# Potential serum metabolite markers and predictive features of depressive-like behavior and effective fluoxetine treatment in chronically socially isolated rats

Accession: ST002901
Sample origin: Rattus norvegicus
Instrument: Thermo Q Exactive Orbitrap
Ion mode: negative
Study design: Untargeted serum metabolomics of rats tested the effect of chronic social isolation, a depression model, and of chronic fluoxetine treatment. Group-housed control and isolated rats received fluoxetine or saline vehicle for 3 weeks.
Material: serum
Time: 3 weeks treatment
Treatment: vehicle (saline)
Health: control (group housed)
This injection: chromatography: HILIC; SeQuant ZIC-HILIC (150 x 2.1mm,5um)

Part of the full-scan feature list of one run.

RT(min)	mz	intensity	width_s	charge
20.95	141.0569	1.0e4	114	-
21.00	61.9882	4.5e5	44	-
21.00	89.0473	4.5e4	40	-
21.00	112.9909	3.2e4	107	-
21.00	89.0341	2.7e4	27	-
21.00	89.0016	2.5e4	30	-
21.00	89.0158	2.4e4	67	-
21.00	306.9189	1.2e4	47	-
21.06	89.0087	8.6e3	67	-
21.11	135.0311	2.7e4	182	-
21.17	112.9909	1.6e4	50	-
21.22	136.0415	1.3e4	380	-
21.28	129.0206	2.2e4	54	-
21.28	145.9429	1.4e4	557	-
21.34	132.8691	6.1e5	346	-
21.34	160.8430	5.2e5	64	-
21.34	162.8401	4.9e5	111	-
21.34	129.0570	3.3e5	20	-
21.34	91.0293	1.5e5	61	-
21.34	121.0308	1.4e5	27	-
21.34	145.0518	4.1e4	104	-
21.39	146.9398	3.7e5	198	-
21.39	204.9446	2.6e4	524	-
21.45	75.0090	3.8e5	71	-
21.45	118.9054	2.5e5	64	1
21.45	92.9756	1.3e5	47	-
21.45	128.0366	8.4e4	398	-
21.45	89.0025	4.5e4	94	-
21.45	89.0345	3.3e4	24	-
21.45	89.0163	2.9e4	20	-
21.45	123.9477	2.6e4	501	-
21.45	89.0479	2.6e4	13	-
21.45	91.0016	2.0e4	34	-
21.45	77.0156	1.5e4	17	-
21.51	86.0002	1.3e5	47	-
21.51	163.0259	2.2e4	296	-
21.51	159.8706	2.0e4	486	-
21.51	166.8341	1.6e4	215	-
21.56	129.0570	3.4e5	27	-
21.56	178.9212	8.8e4	531	-
21.56	89.0474	4.1e4	17	-
21.56	82.9465	2.5e4	534	-
21.56	176.8182	8.6e3	138	-
21.68	118.9055	2.4e5	13	1
21.68	91.0294	1.5e5	27	-
21.73	75.0089	3.7e5	17	-
21.73	116.9085	2.6e5	34	-
21.73	161.8436	1.5e4	188	-
21.73	129.0319	1.3e4	275	-
21.79	102.9499	1.3e5	520	-
21.79	86.0002	1.2e5	20	-
21.79	94.9728	5.2e4	764	-
21.79	112.9912	2.1e4	27	-
21.79	129.0206	2.0e4	101	-
21.79	169.0879	8.5e3	236	-
21.84	101.0255	1.1e5	340	-
21.90	89.0471	3.9e4	34	-
21.96	160.8431	4.4e5	30	-
21.96	122.0261	1.3e5	228	-
22.01	61.9883	4.7e5	64	-
22.07	118.9054	2.5e5	30	-
22.07	89.0358	2.6e4	30	-
22.13	256.9368	1.4e4	286	-
22.18	75.0090	3.5e5	37	-
22.18	129.0571	3.2e5	27	-
22.18	112.9837	1.6e4	57	-
22.18	191.9294	1.6e4	249	-
22.18	204.0487	9.1e3	40	-
22.24	92.9756	1.4e5	57	1
22.24	120.9025	8.0e4	161	-
22.24	90.0195	7.2e4	37	-
22.24	130.9312	6.5e4	908	-
22.29	116.9085	2.5e5	43	-
22.35	86.0002	1.3e5	37	-
22.35	145.0518	4.6e4	47	-
22.35	154.9973	8.0e3	74	-
22.40	235.9265	1.4e5	13	-
22.40	207.9318	2.5e4	20	-
22.40	122.0342	1.4e4	148	-
22.40	233.9307	1.1e4	20	-
22.40	89.0074	1.0e4	94	-
22.52	129.0570	3.1e5	20	-
22.52	116.9299	1.6e5	30	-
22.52	90.0195	7.3e4	44	-
22.52	188.9339	5.7e4	580	-
22.57	121.0308	1.5e5	37	-
22.57	89.0345	2.4e4	40	-
22.57	173.1191	9.6e3	94	-
22.63	75.0090	3.5e5	34	-
22.63	127.9406	1.7e4	601	-
22.68	61.9882	4.3e5	44	-
22.68	112.9911	1.8e4	47	-
22.68	77.0155	1.4e4	13	-
22.74	146.9398	3.7e5	47	-
22.74	118.9054	2.3e5	47	-
22.74	158.9795	4.7e4	182	-
22.80	129.0571	3.4e5	34	-
22.80	89.0156	2.1e4	50	-
22.80	122.8996	9.7e3	275	-
22.80	190.9381	8.6e3	81	-
